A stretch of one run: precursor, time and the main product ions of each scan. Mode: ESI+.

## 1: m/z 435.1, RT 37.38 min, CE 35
Strong [over 20%]: 273.1
Weak [up to 20%]: 417.1

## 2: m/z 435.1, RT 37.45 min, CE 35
Strong [over 20%]: 273.1
Weak [up to 20%]: 417.2

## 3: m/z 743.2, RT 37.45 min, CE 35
Strong [over 20%]: 731.9 727.2 726.4 701.6 700.5 699.8 676.3 661.4 598.9 598.1 582.8 580.4 565.4 564.7 563.4 533.4 504.2 445.2 419.3
Weak [up to 20%]: 721.2 720.6 691.5 594.6 529.0 461.4 459.3 438.7 412.2

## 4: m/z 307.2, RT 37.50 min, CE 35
Strong [over 20%]: 290.2
Weak [up to 20%]: 289.2 265.2 248.2 247.1 177.0 157.0 115.0 113.9

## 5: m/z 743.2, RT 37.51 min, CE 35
Strong [over 20%]: 726.5 700.5 665.8 635.5 630.5 597.4 582.2 567.7 436.2
Weak [up to 20%]: 727.4 701.6 658.7 656.6 647.5 598.2 581.2 577.5 570.9 564.4 552.6 461.1 455.2 435.4 425.6 421.1 332.5 300.2 278.2

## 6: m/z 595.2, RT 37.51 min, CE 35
Strong [over 20%]: 579.2 561.3 459.1
Weak [up to 20%]: 560.6 543.2 531.1 525.3 513.1 501.3 483.1 477.2 458.1 457.2 435.1 417.1 399.1

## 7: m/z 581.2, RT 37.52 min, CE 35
Strong [over 20%]: 565.2 564.3 547.2 533.2 523.2 511.7 505.8 503.7 499.2 463.1 461.1 437.1 421.1 420.0 419.1 417.7 403.1 402.1 383.1 317.3 275.2 274.0 273.2 187.1
Weak [up to 20%]: 481.2 462.0 434.9 406.1

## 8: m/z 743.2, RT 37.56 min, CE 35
Strong [over 20%]: 598.1 597.1 596.2
Weak [up to 20%]: 736.6 727.4 726.4 707.3 701.5 700.7 700.0 694.8 663.6 658.3 640.8 638.6 613.0 599.3 595.2 583.5 582.1 581.1 565.4 564.3 562.0 484.0 435.2 418.3 314.3

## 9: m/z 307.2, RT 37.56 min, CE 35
Strong [over 20%]: 291.2 290.2
Weak [up to 20%]: 266.1 249.1 248.2 247.4 178.0 176.9 157.0 115.9 115.0 113.9

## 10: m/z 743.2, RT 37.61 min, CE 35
Strong [over 20%]: 597.1 596.1 595.3
Weak [up to 20%]: 699.5 698.5 580.2 434.1 433.1

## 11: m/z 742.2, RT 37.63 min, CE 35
Strong [over 20%]: 596.1 595.1
Weak [up to 20%]: 579.2 433.2

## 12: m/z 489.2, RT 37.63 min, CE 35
Strong [over 20%]: 471.3 427.3
Weak [up to 20%]: 477.4 472.5 461.1 450.3 440.6 435.6 431.1 429.3 417.0 413.0 412.2 387.2 358.3 353.2 345.3 342.7 330.8 329.1 327.1 260.9 241.2

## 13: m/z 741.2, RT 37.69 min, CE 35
Strong [over 20%]: 595.1
Weak [up to 20%]: 433.1 271.2

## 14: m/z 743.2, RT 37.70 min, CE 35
Strong [over 20%]: 597.2 596.1 595.2
Weak [up to 20%]: 699.5 698.4 656.5 434.2 433.1

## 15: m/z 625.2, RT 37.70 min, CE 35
Strong [over 20%]: 607.1 589.2 487.2
Weak [up to 20%]: 571.1 559.1 553.3 541.2 529.3 511.2 505.2

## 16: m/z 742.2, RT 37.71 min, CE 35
Strong [over 20%]: 596.2 595.1
Weak [up to 20%]: 434.2 433.2

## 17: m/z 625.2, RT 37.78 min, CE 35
Strong [over 20%]: 607.1 589.2 487.2
Weak [up to 20%]: 571.2 559.2 553.2 541.1 529.2 511.2 505.2

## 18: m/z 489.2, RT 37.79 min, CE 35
Strong [over 20%]: 471.2 429.1 427.3
Weak [up to 20%]: 477.0 472.5 470.5 465.3 461.0 457.0 453.3 448.9 445.3 437.1 413.3 403.2 387.3 345.3 330.8 329.1 328.1 327.2 315.2 281.0 231.1 214.3 206.4 204.9 162.9

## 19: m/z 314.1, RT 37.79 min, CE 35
Strong [over 20%]: 193.0
Weak [up to 20%]: 160.9

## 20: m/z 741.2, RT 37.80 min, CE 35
Strong [over 20%]: 597.1 596.1 595.1
Weak [up to 20%]: 724.3 699.5 698.4 656.4 580.4 435.3 434.2 433.1

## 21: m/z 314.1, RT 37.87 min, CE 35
Strong [over 20%]: 193.0
Weak [up to 20%]: 161.0

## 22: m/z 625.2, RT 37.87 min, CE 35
Strong [over 20%]: 607.1 589.2 487.1
Weak [up to 20%]: 571.2 559.2 553.3 541.1 529.2 505.2 479.1

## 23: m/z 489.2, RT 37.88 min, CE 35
Strong [over 20%]: 471.2 427.3
Weak [up to 20%]: 477.3 461.1 444.2 437.8 429.3 428.3 425.1 415.6 409.3 405.1 399.3 391.9 387.2 345.1 341.4 335.4 329.2 327.3 323.3 299.2 289.2 281.1 267.2 227.1 223.3 214.1

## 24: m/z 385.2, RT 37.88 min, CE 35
Strong [over 20%]: 367.0
Weak [up to 20%]: 368.3 349.0 341.3 339.0 323.1 297.3 295.1 275.2 268.2 254.1 237.1 223.1 205.2 175.0 149.1 145.0

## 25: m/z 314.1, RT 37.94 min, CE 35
Strong [over 20%]: 193.0
Weak [up to 20%]: 161.0

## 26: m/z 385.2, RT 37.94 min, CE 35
Strong [over 20%]: 367.0 223.1
Weak [up to 20%]: 378.4 375.9 367.6 353.2 349.0 342.1 341.4 339.3 324.8 312.2 310.4 307.0 295.1 285.1 268.1 261.1 229.0 205.1 187.0 183.1 149.0 143.9

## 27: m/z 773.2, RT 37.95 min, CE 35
Strong [over 20%]: 627.1 611.2 465.1 303.1
Weak [up to 20%]: 755.3 754.2 739.9 738.5 737.1 715.5 710.7 626.0 610.4 593.0 580.5 575.1 557.4 556.8 489.0 473.1 455.4 449.2 447.1 369.1 345.1

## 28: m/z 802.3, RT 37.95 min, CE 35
Strong [over 20%]: 640.4 313.9
Weak [up to 20%]: 784.3 783.4 766.2 749.6 742.8 741.3 707.3 702.2 700.9 651.2 642.8 639.5 629.2 622.4 620.3 600.2 590.6 589.9 554.3 548.5 537.0 470.9 410.3 359.8 355.4 334.3

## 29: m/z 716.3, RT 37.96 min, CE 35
Strong [over 20%]: 698.0 697.4 314.0
Weak [up to 20%]: 668.3 666.1 621.5 618.1 554.2 553.2 475.0 403.1 385.0 361.5 342.2 313.4 241.0 222.9 218.9

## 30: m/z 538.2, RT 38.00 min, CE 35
Strong [over 20%]: 272.1
Weak [up to 20%]: 520.4 519.7 254.1 178.0 160.0

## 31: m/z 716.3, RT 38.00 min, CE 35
Strong [over 20%]: 698.0 697.4 314.0
Weak [up to 20%]: 706.3 698.7 695.4 692.1 679.4 653.4 602.6 553.2 552.1 550.2 506.5 505.2 489.4 471.3 403.0 384.7 342.3 313.3 223.0

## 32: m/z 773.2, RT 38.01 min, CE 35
Strong [over 20%]: 465.1 303.1
Weak [up to 20%]: 756.9 755.2 754.4 752.1 697.9 653.1 627.1 626.0 611.1 610.5 609.1 592.5 591.4 575.2 557.2 531.8 489.2 473.1 449.2 447.0 369.2 284.1

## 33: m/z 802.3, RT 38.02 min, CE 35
Strong [over 20%]: 640.3 314.0
Weak [up to 20%]: 784.5 783.7 770.6 748.6 726.0 716.6 707.9 686.3 667.1 654.4 641.3 638.3 636.3 610.4 533.2 515.2 488.2 480.2 460.4 446.2 444.2 365.1 351.5 344.2 315.1 297.4

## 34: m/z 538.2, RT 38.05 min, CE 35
Strong [over 20%]: 272.1
Weak [up to 20%]: 520.2 519.5 254.0 178.1 159.9

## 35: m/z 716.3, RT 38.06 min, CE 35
Strong [over 20%]: 698.0 697.3 313.9
Weak [up to 20%]: 706.6 705.8 688.6 688.0 686.5 664.1 653.6 649.9 635.6 629.5 603.0 594.2 582.2 570.3 553.9 549.8 536.3 506.2 505.1 494.2 489.1 456.3 403.1 385.1 223.2

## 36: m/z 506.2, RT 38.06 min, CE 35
Strong [over 20%]: 488.2 471.2 223.0 205.0 177.0
Weak [up to 20%]: 497.9 496.9 489.1 470.6 460.3 453.1 447.1 444.4 439.9 427.0 408.9 391.1 384.4 363.3 344.3 339.3 330.2 291.1 254.7 248.7 241.1 230.9 221.0

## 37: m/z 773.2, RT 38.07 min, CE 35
Strong [over 20%]: 611.0 465.2 303.0
Weak [up to 20%]: 756.6 755.2 754.4 737.2 736.5 727.2 692.1 683.3 673.9 672.3 669.1 653.3 635.1 627.1 626.1 609.8 593.3 592.2 575.2 489.1 464.3 459.3 448.9 399.4 283.9

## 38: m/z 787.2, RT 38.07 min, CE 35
Strong [over 20%]: 769.4 768.6 625.1 479.2 317.1
Weak [up to 20%]: 774.0 751.4 743.4 742.6 729.8 724.4 695.3 676.9 670.4 665.6 664.1 641.3 640.7 623.2 613.3 604.1 588.4 539.2 480.4 422.2 393.2 319.2 293.3

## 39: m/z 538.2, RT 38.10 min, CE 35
Strong [over 20%]: 272.0
Weak [up to 20%]: 520.3 519.0 254.1 178.0 160.0

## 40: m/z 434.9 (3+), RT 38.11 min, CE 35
Strong [over 20%]: 587.6 509.5 453.0 423.2 392.1
Weak [up to 20%]: 862.6 767.5 665.4 664.3 639.4 574.5 560.3 559.1 526.3 510.4 421.0 399.2 389.3 384.4 375.4 373.1 371.2 340.1 286.0 258.0 251.0 240.1 156.0

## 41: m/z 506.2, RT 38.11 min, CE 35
Strong [over 20%]: 488.2 471.2 468.4 452.3 447.1 440.3 327.2 259.5 249.0 231.0 223.2
Weak [up to 20%]: 489.6 488.9 470.6 460.0 453.1 435.3 431.4 426.8 386.1 381.5 377.5 371.0 366.2 265.0 240.9 205.0 159.1

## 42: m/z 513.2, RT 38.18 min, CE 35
Strong [over 20%]: 495.3 494.6 477.4 469.3 453.5 451.3 379.2 265.1 247.0
Weak [up to 20%]: 502.5 491.5 476.4 459.3 455.0 393.3 373.1 368.9 363.8 351.3 331.2 324.2 290.1 288.4 284.3 230.8 203.0 188.9 168.1

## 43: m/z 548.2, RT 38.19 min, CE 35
Strong [over 20%]: 529.9 513.1 512.4 495.0 265.1
Weak [up to 20%]: 536.7 530.8 504.4 503.1 494.3 477.1 457.9 449.6 440.4 428.1 426.1 385.4 367.2 314.2 309.3 247.0

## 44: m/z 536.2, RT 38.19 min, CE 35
Strong [over 20%]: 518.1
Weak [up to 20%]: 369.0 207.1

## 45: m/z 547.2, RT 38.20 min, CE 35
Strong [over 20%]: 529.7 528.9 511.0 385.3 314.3 309.3 265.1 223.1
Weak [up to 20%]: 503.8 502.6 488.8 487.3 481.7 445.2 444.0 429.1 427.2 384.3 383.2 382.3 366.2 360.0 343.5 324.4 307.1 261.1 241.1 205.1

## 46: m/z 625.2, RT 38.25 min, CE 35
Strong [over 20%]: 607.1 589.1 487.2
Weak [up to 20%]: 571.3 559.1 553.2 541.2 529.1 511.2 505.2 479.2

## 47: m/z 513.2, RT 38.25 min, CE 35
Strong [over 20%]: 495.2 477.3 469.3 265.1
Weak [up to 20%]: 470.2 467.4 459.2 451.3 448.7 433.5 430.9 427.3 422.0 391.3 381.1 369.2 357.1 277.1 271.1 246.9 230.8 229.1 228.3 216.9 213.1 202.9 175.1 157.2

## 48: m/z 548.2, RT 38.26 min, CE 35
Strong [over 20%]: 512.9 495.1
Weak [up to 20%]: 530.7 529.7 494.5 477.1 458.0 385.2 309.3 265.1 247.1

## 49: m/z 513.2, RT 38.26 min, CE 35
Strong [over 20%]: 497.2 496.0 455.4 453.3 371.2
Weak [up to 20%]: 482.4 479.8 478.0 470.4 413.3 392.5 352.8 266.2 265.1 247.7 225.9 213.1 203.8

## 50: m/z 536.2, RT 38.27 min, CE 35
Strong [over 20%]: 518.2
Weak [up to 20%]: 207.1

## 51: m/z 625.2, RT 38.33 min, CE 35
Strong [over 20%]: 607.1 589.2 487.2
Weak [up to 20%]: 571.2 559.2 553.2 541.2 529.3 511.2 505.2

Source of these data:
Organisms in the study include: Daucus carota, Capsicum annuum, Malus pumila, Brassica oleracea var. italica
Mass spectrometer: LTQ-FT (Thermo Fisher Scientific)
Sample: organism: Citrus sinensis; tissue: peeled fruit; isolate: KDRI2022_SE62_KP011
Study: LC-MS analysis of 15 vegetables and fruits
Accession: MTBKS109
